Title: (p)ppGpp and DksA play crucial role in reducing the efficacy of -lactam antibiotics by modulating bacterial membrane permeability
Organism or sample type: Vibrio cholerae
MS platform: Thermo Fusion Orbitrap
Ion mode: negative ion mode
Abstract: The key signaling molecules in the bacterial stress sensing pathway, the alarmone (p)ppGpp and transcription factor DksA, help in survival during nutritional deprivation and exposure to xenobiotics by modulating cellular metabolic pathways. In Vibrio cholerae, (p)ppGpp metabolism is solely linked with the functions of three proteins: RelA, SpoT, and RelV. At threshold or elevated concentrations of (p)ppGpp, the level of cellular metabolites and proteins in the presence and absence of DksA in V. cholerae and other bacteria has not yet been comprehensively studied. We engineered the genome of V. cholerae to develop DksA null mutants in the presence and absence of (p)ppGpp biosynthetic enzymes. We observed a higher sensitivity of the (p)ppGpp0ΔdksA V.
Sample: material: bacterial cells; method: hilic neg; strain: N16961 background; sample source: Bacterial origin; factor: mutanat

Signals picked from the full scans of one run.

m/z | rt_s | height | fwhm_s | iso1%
170.9111 | 328 | 9.8e3 | 46 | -
187.8610 | 328 | 7.1e3 | 16 | -
298.7519 | 328 | 7.1e3 | 32 | -
764.3131 | 328 | 6.8e3 | 30 | -
970.1377 | 328 | 6.2e3 | 29 | -
390.2945 | 328 | 5.5e3 | 43 | -
226.8164 | 328 | 4.6e3 | 12 | -
499.6498 | 329 | 4.9e4 | 12 | 40
924.4871 | 329 | 2.9e4 | 12 | 94
146.0821 | 329 | 2.3e4 | 12 | -
522.6707 | 329 | 2.0e4 | 21 | -
193.8156 | 329 | 1.4e4 | 30 | -
216.0514 | 329 | 1.3e4 | 9 | -
377.0859 | 329 | 1.3e4 | 11 | -
150.0420 | 329 | 1.2e4 | 21 | -
274.0935 | 329 | 1.1e4 | 11 | -
221.0667 | 329 | 9.9e3 | 11 | -
923.0002 | 329 | 9.1e3 | 7 | 91
133.0141 | 329 | 8.3e3 | 7 | -
219.8554 | 329 | 6.5e3 | 34 | -
196.8113 | 329 | 6.2e3 | 29 | -
193.0354 | 329 | 5.3e3 | 14 | -
214.0488 | 331 | 1.1e4 | 12 | -
190.0043 | 331 | 7.8e3 | 9 | -
257.2399 | 331 | 5.9e3 | 71 | -
143.0349 | 333 | 2.2e4 | 11 | -
253.9993 | 333 | 2.1e4 | 11 | -
242.0519 | 333 | 2.1e4 | 14 | -
113.0243 | 333 | 2.0e4 | 16 | -
223.0015 | 333 | 1.7e4 | 7 | -
239.0773 | 333 | 1.5e4 | 18 | -
225.0617 | 333 | 1.1e4 | 12 | -
282.8089 | 333 | 1.0e4 | 37 | -
494.6395 | 333 | 9.3e3 | 18 | -
359.1198 | 333 | 9.3e3 | 9 | -
134.0280 | 333 | 8.0e3 | 9 | -
966.5156 | 333 | 7.2e3 | 11 | -
255.9965 | 333 | 7.1e3 | 7 | -
213.1245 | 333 | 6.7e3 | 11 | -
204.0336 | 333 | 6.2e3 | 16 | -
237.0149 | 333 | 6.0e3 | 25 | -
169.0869 | 333 | 6.0e3 | 50 | -
396.7341 | 333 | 5.1e3 | 23 | -
202.9874 | 335 | 5.1e4 | 59 | -
145.0505 | 335 | 5.0e4 | 9 | -
261.9788 | 335 | 1.6e4 | 18 | -
163.0399 | 335 | 1.2e4 | 14 | -
304.8562 | 335 | 8.5e3 | 21 | -
280.8117 | 335 | 7.8e3 | 28 | -
159.0661 | 335 | 7.7e3 | 7 | -
230.9235 | 335 | 6.3e3 | 27 | -
272.8744 | 335 | 5.8e3 | 21 | -
224.9783 | 335 | 5.4e3 | 23 | -
202.0289 | 335 | 4.4e3 | 41 | -
161.0454 | 336 | 5.1e4 | 25 | -
261.0553 | 336 | 4.1e4 | 9 | -
203.1037 | 336 | 2.4e4 | 9 | -
192.9586 | 336 | 1.8e4 | 53 | -
314.7310 | 336 | 1.6e4 | 32 | -
252.9888 | 336 | 1.4e4 | 18 | -
169.8769 | 336 | 1.1e4 | 9 | -
318.9760 | 336 | 1.1e4 | 7 | -
212.0331 | 336 | 8.7e3 | 9 | -
314.8850 | 336 | 8.7e3 | 34 | -
336.7782 | 336 | 7.2e3 | 35 | -
194.9556 | 336 | 6.6e3 | 34 | -
254.9860 | 336 | 6.3e3 | 7 | -
277.0333 | 336 | 5.9e3 | 11 | -
158.1266 | 336 | 5.3e3 | 25 | -
216.9079 | 336 | 4.9e3 | 18 | -
173.1183 | 336 | 4.9e3 | 46 | -
394.9054 | 336 | 4.7e3 | 11 | -
232.9755 | 338 | 2.3e4 | 76 | -
240.9524 | 338 | 8.4e3 | 34 | -
338.9294 | 338 | 7.5e3 | 25 | -
264.0339 | 338 | 6.8e3 | 12 | -
93.0093 | 338 | 5.7e3 | 68 | -
324.9137 | 338 | 5.5e3 | 12 | -
156.9667 | 338 | 4.5e3 | 12 | -
296.7598 | 340 | 7.5e3 | 35 | -
474.1733 | 340 | 5.6e3 | 9 | -
300.9646 | 340 | 4.8e3 | 18 | -
183.1026 | 340 | 4.6e3 | 35 | -
446.6224 | 340 | 4.6e3 | 14 | -
188.9362 | 342 | 5.2e4 | 7 | -
131.0348 | 342 | 3.5e4 | 23 | -
212.9808 | 342 | 3.0e4 | 16 | -
231.0147 | 342 | 2.8e4 | 7 | -
172.9622 | 342 | 2.3e4 | 7 | -
190.9332 | 342 | 1.7e4 | 7 | -
236.9714 | 342 | 1.6e4 | 57 | -
197.0068 | 342 | 1.2e4 | 7 | -
300.8249 | 342 | 1.2e4 | 9 | -
226.8922 | 342 | 9.7e3 | 14 | -
117.0077 | 342 | 9.5e3 | 7 | -
198.9650 | 342 | 8.9e3 | 7 | -
262.8690 | 342 | 8.6e3 | 12 | -
173.0931 | 342 | 8.1e3 | 11 | -
250.9367 | 342 | 7.6e3 | 12 | -
256.9030 | 342 | 7.3e3 | 9 | -
174.9593 | 342 | 6.8e3 | 12 | -
280.0078 | 342 | 6.3e3 | 12 | -
284.8510 | 342 | 6.2e3 | 11 | -
376.7548 | 342 | 5.7e3 | 12 | -
241.1810 | 342 | 5.3e3 | 21 | -
227.9369 | 342 | 5.2e3 | 9 | -
458.7997 | 342 | 4.4e3 | 21 | -
234.9759 | 344 | 3.3e4 | 60 | -
144.9732 | 344 | 2.5e4 | 71 | -
240.7982 | 344 | 9.9e3 | 34 | -
156.0778 | 344 | 8.4e3 | 7 | -
388.6638 | 344 | 8.3e3 | 37 | -
314.9803 | 344 | 7.8e3 | 39 | -
159.9922 | 344 | 7.0e3 | 35 | -
374.7575 | 344 | 7.0e3 | 12 | -
386.6663 | 344 | 6.9e3 | 21 | -
328.9007 | 344 | 6.6e3 | 34 | -
220.9960 | 344 | 5.9e3 | 34 | -
180.8400 | 344 | 5.7e3 | 35 | -
478.6797 | 344 | 5.2e3 | 14 | -
474.6042 | 344 | 4.6e3 | 11 | -
185.0455 | 345 | 3.8e4 | 9 | -
141.0556 | 345 | 3.5e4 | 9 | -
97.0657 | 345 | 2.3e4 | 9 | -
227.0329 | 345 | 1.3e4 | 16 | -
298.7569 | 345 | 9.9e3 | 39 | -
316.7283 | 345 | 9.7e3 | 32 | -
453.6005 | 345 | 8.9e3 | 7 | -
420.7213 | 345 | 7.7e3 | 25 | -
159.9652 | 345 | 6.6e3 | 25 | -
222.8271 | 345 | 5.7e3 | 27 | -
470.6094 | 345 | 5.5e3 | 27 | -
163.0763 | 345 | 5.3e3 | 21 | -
143.9913 | 345 | 5.2e3 | 21 | -
324.7416 | 345 | 5.1e3 | 25 | -
223.0823 | 345 | 4.8e3 | 18 | -
494.6538 | 345 | 4.7e3 | 23 | -
172.9578 | 345 | 4.6e3 | 18 | -
414.7057 | 345 | 4.5e3 | 21 | -
165.0404 | 347 | 5.0e4 | 21 | -
143.9784 | 347 | 1.2e4 | 59 | -
262.8456 | 347 | 1.2e4 | 28 | -
310.9943 | 347 | 8.5e3 | 19 | -
370.8334 | 347 | 7.9e3 | 25 | -
360.8228 | 347 | 7.7e3 | 27 | -
296.9189 | 347 | 7.3e3 | 23 | -
162.9398 | 347 | 7.0e3 | 19 | -
378.2280 | 347 | 6.4e3 | 23 | -
472.6066 | 347 | 6.3e3 | 25 | -
300.7542 | 347 | 6.1e3 | 32 | -
171.0661 | 347 | 6.1e3 | 119 | -
390.6611 | 347 | 6.1e3 | 21 | -
412.7082 | 347 | 6.0e3 | 27 | -
344.8487 | 347 | 5.8e3 | 27 | -
410.7108 | 347 | 5.5e3 | 16 | -
229.0299 | 347 | 5.2e3 | 12 | -
123.0086 | 347 | 4.9e3 | 30 | -
304.7730 | 347 | 4.9e3 | 28 | -
299.0111 | 347 | 4.9e3 | 14 | -
184.0102 | 347 | 4.6e3 | 19 | -
434.7553 | 347 | 4.5e3 | 23 | -
380.7026 | 347 | 4.5e3 | 14 | -
116.9723 | 349 | 4.9e4 | 30 | -
134.9432 | 349 | 3.2e4 | 32 | -
118.9694 | 349 | 2.0e4 | 30 | -
158.9950 | 349 | 1.5e4 | 35 | -
532.2629 | 349 | 1.2e4 | 9 | -
224.1657 | 349 | 1.0e4 | 73 | -
324.8693 | 349 | 1.0e4 | 14 | -
312.7338 | 349 | 9.2e3 | 41 | -
275.0541 | 349 | 9.1e3 | 9 | -
338.7755 | 349 | 8.5e3 | 28 | -
208.0827 | 349 | 7.7e3 | 18 | -
396.6768 | 349 | 7.6e3 | 21 | -
218.0671 | 349 | 7.6e3 | 28 | -
306.7702 | 349 | 7.0e3 | 25 | -
127.0148 | 349 | 6.4e3 | 30 | -
360.1778 | 349 | 5.6e3 | 7 | -
215.1038 | 349 | 5.5e3 | 16 | -
306.8535 | 349 | 5.4e3 | 35 | -
454.6352 | 349 | 4.9e3 | 27 | -
374.6870 | 349 | 4.9e3 | 19 | -
398.6741 | 349 | 4.8e3 | 21 | -
518.6981 | 349 | 4.5e3 | 9 | -
116.0069 | 351 | 4.9e4 | 14 | -
203.0561 | 351 | 8.4e3 | 16 | -
310.9579 | 351 | 6.4e3 | 12 | -
328.8174 | 351 | 6.2e3 | 27 | -
143.0210 | 351 | 6.1e3 | 48 | -
123.0279 | 351 | 5.8e3 | 35 | -
330.8147 | 351 | 5.8e3 | 23 | -
152.9594 | 351 | 5.7e3 | 12 | -
426.7944 | 351 | 5.3e3 | 14 | -
418.7240 | 351 | 5.3e3 | 25 | -
242.7956 | 351 | 4.6e3 | 23 | -
224.8242 | 351 | 4.5e3 | 23 | -
188.0564 | 352 | 4.7e4 | 9 | -
205.0830 | 352 | 3.8e4 | 11 | -
85.0293 | 352 | 1.4e4 | 75 | -
286.8900 | 352 | 1.1e4 | 25 | -
